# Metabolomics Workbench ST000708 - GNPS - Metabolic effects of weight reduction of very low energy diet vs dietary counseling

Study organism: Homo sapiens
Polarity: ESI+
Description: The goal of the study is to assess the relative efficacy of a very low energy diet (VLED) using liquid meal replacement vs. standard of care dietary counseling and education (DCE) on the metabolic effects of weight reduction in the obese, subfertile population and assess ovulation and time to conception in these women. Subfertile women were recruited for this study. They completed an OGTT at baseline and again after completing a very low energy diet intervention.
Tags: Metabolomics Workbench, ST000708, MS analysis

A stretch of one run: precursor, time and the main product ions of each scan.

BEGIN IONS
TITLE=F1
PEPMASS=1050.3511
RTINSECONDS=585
88.1057 4
88.1151 27
124.9988 2
184.0715 21
794.7218 2
822.6583 35
872.7108 21
1015.8403 14
1015.8898 19
1050.3510 100
END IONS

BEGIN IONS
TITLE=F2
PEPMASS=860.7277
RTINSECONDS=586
88.1128 3
313.2747 1
549.4881 31
551.5034 18
573.4841 3
575.5028 2
577.5165 7
587.4678 2
589.4792 1
601.5220 1
825.6968 2
843.7080 8
857.9164 1
860.7231 100
END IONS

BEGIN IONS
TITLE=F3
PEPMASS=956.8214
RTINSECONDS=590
88.1125 4
577.5187 1
623.5038 1
659.5782 1
797.6769 1
798.6696 2
871.6776 2
873.6736 1
874.6929 49
898.6889 4
898.7130 1
921.7711 3
921.8142 1
924.6761 1
924.7079 2
939.8250 1
956.8128 100
END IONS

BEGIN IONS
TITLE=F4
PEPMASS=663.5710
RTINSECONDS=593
161.1361 7
161.1482 6
175.1561 7
259.2588 7
277.2202 14
295.2169 5
295.2328 8
295.2509 3
369.3555 87
439.2015 14
495.2681 33
551.3098 4
551.3348 17
562.4081 2
576.4023 19
576.4331 17
607.3477 7
607.3870 45
663.5640 100
END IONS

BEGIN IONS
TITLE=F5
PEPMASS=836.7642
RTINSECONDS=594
88.1126 24
313.2722 2
495.4344 1
521.4639 1
523.4697 6
537.4668 1
545.4637 1
549.4901 3
551.5034 14
563.4724 2
563.5042 2
577.5136 9
577.5410 3
579.5155 1
579.5322 3
605.5573 6
819.6965 2
834.0089 1
836.7588 100
END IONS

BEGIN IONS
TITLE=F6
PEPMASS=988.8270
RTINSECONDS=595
88.0777 1
88.1125 16
100.1136 2
689.4285 1
689.4545 2
823.7000 2
824.6732 14
907.5185 4
907.5497 2
923.5883 3
953.8558 2
971.6490 14
971.7921 3
985.6657 1
988.8401 100
END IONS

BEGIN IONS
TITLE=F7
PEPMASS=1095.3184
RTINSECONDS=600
59.0622 3
1076.9569 2
1095.3273 100
END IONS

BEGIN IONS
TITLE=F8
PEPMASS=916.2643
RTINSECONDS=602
88.1129 14
266.9969 4
281.0439 3
355.0648 12
356.0545 3
371.0999 10
429.0865 4
445.1233 4
601.5225 4
602.5132 3
602.5452 3
603.5234 46
604.5358 100
605.5419 52
614.4828 4
616.4827 4
617.4772 3
617.5097 4
898.7477 10
898.7964 2
899.7601 19
916.2581 12
END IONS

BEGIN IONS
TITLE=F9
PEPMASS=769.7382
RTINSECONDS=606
467.4086 10
468.4131 16
495.4406 56
496.4439 100
523.4711 25
524.4750 56
551.5016 21
552.5065 54
579.5358 3
580.5359 11
END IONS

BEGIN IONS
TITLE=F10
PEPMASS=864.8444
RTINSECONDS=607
88.1131 100
549.4853 3
551.5011 9
577.5181 45
584.4698 2
591.4951 3
605.5506 8
847.7208 3
861.9536 3
END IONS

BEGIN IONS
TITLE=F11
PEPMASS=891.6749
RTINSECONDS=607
88.0753 2
88.1127 42
89.1156 6
575.5055 5
576.5040 8
577.5153 3
578.5242 5
591.4964 2
592.4827 1
603.5332 10
604.5405 27
618.5159 2
825.6951 2
864.7253 2
873.8565 2
874.7519 2
888.9886 2
891.6863 100
END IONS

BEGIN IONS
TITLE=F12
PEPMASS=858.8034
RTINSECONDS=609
261.2209 4
263.2365 3
337.2745 3
339.2896 3
559.4714 33
561.4867 100
563.5016 39
571.4695 3
573.4865 20
575.5029 12
577.5172 4
585.4867 23
587.5013 13
589.5175 3
599.5023 69
601.5174 37
823.7150 7
841.7268 44
856.0151 3
END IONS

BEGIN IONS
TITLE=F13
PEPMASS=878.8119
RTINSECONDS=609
74.0979 1
88.1106 2
102.1274 26
250.2542 2
551.5170 1
559.4551 1
561.4766 2
573.4806 1
574.4774 1
575.5040 2
577.5172 3
579.5271 1
591.5400 1
595.4589 1
598.5919 1
599.5056 1
622.4822 1
878.8093 100
END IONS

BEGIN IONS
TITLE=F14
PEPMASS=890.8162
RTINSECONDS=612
88.1129 17
264.2679 1
547.4702 1
549.4858 2
573.4871 2
575.5031 4
577.5152 13
578.5222 1
579.5331 9
586.5880 1
591.4779 1
601.5179 1
603.5320 2
605.5468 1
605.5686 1
617.5099 1
873.7480 5
890.8088 100
END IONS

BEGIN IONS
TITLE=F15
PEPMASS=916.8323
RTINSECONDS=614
88.0769 1
88.1128 20
575.5010 1
601.5176 1
603.5254 5
605.5474 24
612.6068 1
615.4948 1
617.5141 1
856.7516 1
899.7576 4
913.9039 1
916.8248 100
END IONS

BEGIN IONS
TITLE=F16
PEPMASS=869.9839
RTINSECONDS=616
88.1115 21
262.2539 37
553.5212 71
572.4503 18
587.6003 55
599.5063 37
855.7416 100
END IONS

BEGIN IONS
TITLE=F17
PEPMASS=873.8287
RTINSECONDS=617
261.2215 9
262.2246 4
263.2373 7
313.2739 7
314.2771 4
337.2742 4
339.2892 5
550.4901 4
573.4866 38
574.4898 59
575.5004 74
576.5038 100
577.5171 40
578.5200 61
599.5007 64
600.5048 99
601.5184 16
602.5196 33
604.5352 5
838.7351 18
856.7439 96
870.9879 8
END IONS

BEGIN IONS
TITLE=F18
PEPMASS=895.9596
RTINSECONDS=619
88.1136 100
89.1158 39
116.1422 55
264.2662 13
551.4984 52
552.5195 22
578.5411 12
579.5275 14
580.5260 19
592.8469 20
593.8455 22
594.8377 20
595.8669 14
608.8410 12
613.6111 26
623.5056 31
827.7193 31
829.6552 14
878.7806 25
878.8380 14
881.7538 14
892.9395 21
END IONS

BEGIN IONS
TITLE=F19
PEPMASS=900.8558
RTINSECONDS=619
339.2871 4
340.2913 4
575.4982 8
576.5052 16
577.5093 17
578.5182 6
579.5235 5
598.4914 10
599.4992 31
600.5054 71
601.5106 97
602.5211 77
603.5253 92
604.5372 37
605.5399 41
625.5169 4
626.5211 17
627.5259 24
629.5396 4
865.7531 14
883.7646 100
897.9144 7
END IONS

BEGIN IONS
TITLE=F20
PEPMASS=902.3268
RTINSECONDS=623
289.2425 5
339.2827 5
577.5110 10
578.5168 35
579.5193 61
580.5248 59
581.5287 28
597.8607 61
600.4985 6
601.5058 21
602.5154 20
602.5555 5
603.5172 15
604.5493 6
605.5259 8
613.8932 34
627.5228 14
628.5306 22
629.5324 15
884.7700 20
885.7698 33
902.3188 100
END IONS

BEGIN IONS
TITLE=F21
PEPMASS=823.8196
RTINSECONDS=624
521.4548 5
522.4579 10
523.4716 38
524.4752 64
549.4877 51
550.4908 100
551.5035 15
552.5062 31
577.5187 24
578.5223 56
580.5327 2
605.5521 2
606.5532 7
806.7314 3
821.1322 2
END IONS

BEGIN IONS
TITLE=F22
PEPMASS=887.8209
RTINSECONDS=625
264.2713 9
564.4964 9
565.5132 9
566.5232 11
574.4783 9
575.5129 7
576.5029 11
578.5187 7
587.5006 28
588.5028 53
589.5173 40
590.5189 86
591.5293 23
592.5355 50
599.5040 31
600.5047 65
601.5181 16
602.5225 27
614.5204 21
852.7365 14
869.8492 100
870.7620 64
END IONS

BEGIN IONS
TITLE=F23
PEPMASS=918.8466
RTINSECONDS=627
88.1135 2
612.8842 9
613.8912 100
614.8945 75
615.8961 5
918.8515 18
END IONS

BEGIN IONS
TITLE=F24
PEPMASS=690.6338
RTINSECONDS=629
147.1163 2
161.1319 2
244.2096 2
288.2790 2
369.3497 48
370.3544 100
371.3578 63
673.5769 2
END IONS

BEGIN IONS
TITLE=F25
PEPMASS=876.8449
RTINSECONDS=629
263.2354 3
264.2393 3
265.2491 2
314.2733 3
552.5038 3
553.5042 3
574.4875 5
575.4992 32
576.5044 77
577.5088 100
578.5194 78
579.5228 79
580.5319 5
581.5363 5
601.5164 23
602.5197 83
603.5236 98
604.5338 9
605.5383 12
841.7435 7
859.7621 31
873.9863 5
END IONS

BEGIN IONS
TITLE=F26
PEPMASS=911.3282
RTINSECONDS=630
575.4930 7
577.5121 17
599.5026 31
601.5151 42
603.5322 46
605.5561 18
605.8367 14
606.8460 76
606.8891 8
607.8522 100
608.8615 87
609.8628 89
610.8512 11
610.8803 46
611.8732 39
612.8870 20
613.8895 6
627.5292 14
627.5511 7
865.7758 9
883.7599 26
900.8040 27
END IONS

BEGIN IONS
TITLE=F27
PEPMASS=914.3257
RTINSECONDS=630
591.5346 1
592.5420 2
593.5433 1
608.8687 2
609.8661 27
610.8715 32
611.8773 23
612.8821 14
613.8935 5
895.8718 1
896.8849 1
914.3254 100
END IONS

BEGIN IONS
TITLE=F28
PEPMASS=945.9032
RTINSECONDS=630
88.1134 100
89.1166 10
100.1139 8
603.5385 4
661.4107 3
928.8794 4
END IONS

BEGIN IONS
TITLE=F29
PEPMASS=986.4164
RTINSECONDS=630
88.1138 13
89.1168 2
102.1284 26
103.1326 5
104.0680 2
104.1395 1
116.1466 2
983.2401 1
983.7469 1
986.4097 100
END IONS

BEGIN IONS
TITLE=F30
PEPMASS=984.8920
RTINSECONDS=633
88.1133 2
100.1137 1
102.1285 12
551.5072 3
577.5209 5
591.5319 1
603.5375 1
850.7800 10
981.7244 1
984.8849 100
END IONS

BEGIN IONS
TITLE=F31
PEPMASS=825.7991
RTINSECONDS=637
523.4688 8
524.4738 15
551.5029 49
552.5071 100
579.5332 5
580.5383 12
END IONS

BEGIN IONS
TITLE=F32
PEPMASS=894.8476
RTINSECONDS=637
88.1133 16
551.5086 2
552.5084 2
573.4520 1
575.4886 1
577.3625 1
577.4957 1
577.5189 2
578.5093 1
578.5467 1
579.5486 1
619.5879 1
620.5200 2
637.4977 1
829.6774 2
834.7548 1
855.7345 2
855.7612 2
859.6918 1
859.7245 2
859.7588 1
894.8421 100
END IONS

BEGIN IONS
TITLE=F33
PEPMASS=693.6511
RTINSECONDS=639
147.1164 3
161.1321 2
162.1347 3
234.2305 2
244.2112 3
369.3519 28
370.3550 92
371.3584 100
372.3622 43
676.6003 3
END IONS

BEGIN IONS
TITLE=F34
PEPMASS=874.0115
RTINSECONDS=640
203.0687 8
252.2628 11
552.5394 14
574.4891 23
574.5883 62
574.6304 14
575.4908 18
575.5101 34
575.5383 9
576.5013 64
576.5201 21
576.6079 23
578.5090 44
591.5301 14
599.4891 7
599.5123 9
600.5028 100
601.5374 14
603.5173 19
856.7515 36
856.7721 17
856.8380 67
END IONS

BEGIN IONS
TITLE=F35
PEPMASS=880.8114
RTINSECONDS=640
549.4814 1
550.4937 1
575.5038 1
576.5026 1
577.5115 4
578.5171 10
579.5204 20
580.5277 21
581.5339 12
582.5450 4
583.5535 3
603.5331 1
604.5360 3
605.5398 11
606.5424 14
607.5435 12
608.5735 1
609.5641 1
635.5807 1
863.7785 1
880.8127 100
END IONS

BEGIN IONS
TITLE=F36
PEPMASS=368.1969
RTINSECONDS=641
147.1263 16
159.1209 17
203.1794 19
215.1760 39
259.2403 21
351.2263 100
END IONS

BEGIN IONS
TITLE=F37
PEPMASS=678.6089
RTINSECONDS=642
119.0831 3
135.1181 4
147.1108 3
159.1211 3
161.1311 4
163.1525 3
175.1490 5
219.2106 4
247.2410 2
255.2077 4
255.2206 2
257.2249 4
273.2541 3
285.2529 2
297.2517 3
311.2737 3
369.3520 100
381.3506 83
383.3695 22
580.5383 5
661.5876 2
678.6120 79
END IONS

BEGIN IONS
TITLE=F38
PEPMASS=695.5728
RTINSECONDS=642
327.2286 5
369.3609 1
396.3760 1
579.5222 1
580.5346 16
695.5746 100
END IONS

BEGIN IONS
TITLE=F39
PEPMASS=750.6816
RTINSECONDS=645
60.0476 4
83.0883 1
88.1138 3
100.1134 9
101.1128 1
101.1192 2
102.0912 39
102.1291 14
161.1313 1
287.2805 1
369.3516 19
470.4225 2
470.4438 2
733.6312 1
750.6877 100
END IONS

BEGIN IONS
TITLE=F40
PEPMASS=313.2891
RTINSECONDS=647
91.0556 78
95.0862 7
105.0313 5
121.0247 5
135.1204 5
149.0226 100
149.1323 5
161.1317 12
163.1476 4
173.1421 6
201.1695 13
203.1858 8
205.0884 28
215.1782 4
217.1963 7
257.2302 10
269.0359 6
295.2011 5
296.1848 9
296.1922 6
296.2266 8
313.2904 100
END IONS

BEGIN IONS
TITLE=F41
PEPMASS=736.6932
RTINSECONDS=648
88.0771 17
88.1140 85
179.0011 25
431.2722 24
431.2903 7
631.6747 17
701.5585 28
701.5899 100
719.7230 4
736.7017 98
END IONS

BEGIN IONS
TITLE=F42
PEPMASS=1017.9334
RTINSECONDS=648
161.1326 1
369.3505 41
649.5928 1
729.6525 1
883.7712 11
957.7094 1
1017.9349 100
END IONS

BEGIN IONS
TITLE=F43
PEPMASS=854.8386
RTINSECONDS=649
551.5031 18
552.5065 54
553.5104 55
579.5354 25
580.5382 83
581.5412 100
608.5695 2
609.5722 3
852.0826 2
END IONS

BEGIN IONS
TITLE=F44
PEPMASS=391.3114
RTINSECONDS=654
71.0876 3
113.1330 2
149.0233 100
167.0334 12
261.1493 2
279.1579 7
END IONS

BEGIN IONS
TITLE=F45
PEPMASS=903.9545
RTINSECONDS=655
135.1248 3
550.4904 3
577.5149 5
578.5195 11
579.5303 12
601.5174 21
602.5187 36
603.5363 62
604.5339 100
604.5898 7
604.6382 4
605.5455 42
606.5439 12
606.5768 3
607.5640 5
629.5312 4
630.5277 3
630.5568 8
871.7309 10
871.7727 75
886.7878 14
903.9599 10
END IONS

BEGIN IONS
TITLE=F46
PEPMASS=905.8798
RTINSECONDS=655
575.5027 3
576.5046 6
577.5174 2
578.5163 5
603.5332 44
604.5364 89
605.5484 53
606.5519 100
607.5634 14
608.5671 26
631.5618 5
632.5688 11
888.8079 5
902.9420 3
END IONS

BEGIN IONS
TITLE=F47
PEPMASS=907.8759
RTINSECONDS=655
59.0630 23
577.5149 34
578.5211 58
603.5334 7
604.5339 28
605.5375 71
606.5430 89
607.5562 90
608.5652 100
609.5733 19
610.5746 12
633.5768 24
634.5773 45
635.5851 4
END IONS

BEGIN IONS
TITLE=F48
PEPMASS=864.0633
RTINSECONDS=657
563.5375 42
564.5436 96
577.5087 6
577.5303 11
578.5150 14
578.5422 6
589.5506 43
590.5552 100
603.5455 3
604.5261 4
846.7661 2
846.8016 22
END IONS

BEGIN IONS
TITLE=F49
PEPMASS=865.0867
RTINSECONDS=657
551.4869 11
563.5059 17
563.5336 36
564.5314 44
564.5604 24
565.5398 76
577.5331 3
578.5207 9
579.5154 10
579.5430 20
589.5463 12
590.5589 74
590.5851 6
591.5571 100
847.7791 51
847.8239 19
END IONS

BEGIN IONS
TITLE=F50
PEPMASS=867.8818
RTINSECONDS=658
253.2518 2
579.5333 72
580.5367 100
END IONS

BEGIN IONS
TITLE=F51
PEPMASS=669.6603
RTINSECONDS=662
147.1169 3
161.1318 3
369.3523 70
370.3558 100
END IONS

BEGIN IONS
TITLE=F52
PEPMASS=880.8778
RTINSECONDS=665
523.4708 2
551.5020 9
579.5336 100
593.5472 3
607.5652 68
635.5979 3
END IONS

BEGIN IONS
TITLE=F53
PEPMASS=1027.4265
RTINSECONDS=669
633.9230 15
634.9342 99
635.9459 9
760.0141 12
761.0051 4
1027.4283 100
END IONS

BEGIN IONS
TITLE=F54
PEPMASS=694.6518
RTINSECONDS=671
369.3508 27
370.3506 2
397.3903 3
407.2617 3
577.6846 2
579.5330 100
677.5084 2
END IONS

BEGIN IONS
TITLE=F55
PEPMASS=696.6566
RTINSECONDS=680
147.1189 4
161.1349 2
243.2116 2
257.2252 2
369.3507 100
397.3852 22
581.5390 5
679.4278 4
696.6630 18
END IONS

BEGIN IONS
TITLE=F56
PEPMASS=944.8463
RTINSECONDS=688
367.3312 3
369.3492 13
575.4984 3
577.5128 3
602.5356 3
603.5314 9
623.5748 22
645.5492 4
645.6176 100
647.5709 45
647.6416 3
649.5870 2
671.6008 2
671.6307 19
673.6453 11
927.8066 3
927.8720 15
END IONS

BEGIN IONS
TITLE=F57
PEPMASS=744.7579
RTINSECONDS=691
69.0704 1
85.0979 1
111.1142 1
125.1314 1
184.0722 3
221.0469 1
279.2348 5
419.3911 3
447.4938 26
499.4644 1
503.4701 1
543.5955 1
603.5323 4
604.7374 1
615.6011 5
691.5120 1
726.7614 3
727.5715 1
727.7294 50
744.7593 100
END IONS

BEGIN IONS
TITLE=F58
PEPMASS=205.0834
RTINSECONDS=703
63.9284 4
78.9526 9
78.9594 4
84.9975 13
85.0115 3
103.0056 8
119.9768 14
122.9425 28
127.9572 26
128.9582 30
128.9741 6
145.0209 5
145.0463 6
145.0566 11
150.9454 3
163.9693 51
169.9659 53
170.9675 100
176.0562 7
186.9873 7
187.0095 11
187.9943 40
END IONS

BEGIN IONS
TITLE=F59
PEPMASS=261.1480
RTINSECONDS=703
82.9975 10
88.1115 7
98.9759 100
99.9795 31
118.9810 7
140.0005 23
140.9639 18
141.0039 30
141.0395 18
156.9855 6
158.9951 16
159.0307 19
159.9688 13
159.9995 12
160.0350 21
177.0473 6
200.0637 12
200.9345 9
201.0210 18
201.0650 18
201.1153 9
242.9783 18
END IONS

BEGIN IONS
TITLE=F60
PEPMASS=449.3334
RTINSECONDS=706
59.0632 100
84.0848 2
102.1256 3
127.0857 2
298.2941 2
301.2172 6
306.1207 3
322.1777 2
327.9912 4
356.0734 2
367.1336 6
389.0001 2
389.0249 4
389.2154 2
431.0878 3
432.8846 3
END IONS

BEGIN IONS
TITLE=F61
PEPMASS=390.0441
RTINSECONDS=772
135.0061 4
149.0246 4
222.9682 27
263.0241 16
264.0190 58
271.9451 21
304.9667 83
329.8538 24
329.8842 35
329.9600 50
346.0219 100
355.0597 43
355.2848 65
357.0718 6
373.3108 6
END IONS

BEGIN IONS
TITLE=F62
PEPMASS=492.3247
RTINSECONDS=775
60.0830 2
102.1281 100
251.0463 3
307.1108 4
363.1719 9
419.2340 6
475.2957 12
492.3221 5
END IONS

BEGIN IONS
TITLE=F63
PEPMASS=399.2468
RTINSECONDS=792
88.1118 3
180.9772 3
199.0724 10
256.9644 35
279.0547 3
299.1635 12
338.9669 100
339.1549 6
381.3099 7
399.2502 52
END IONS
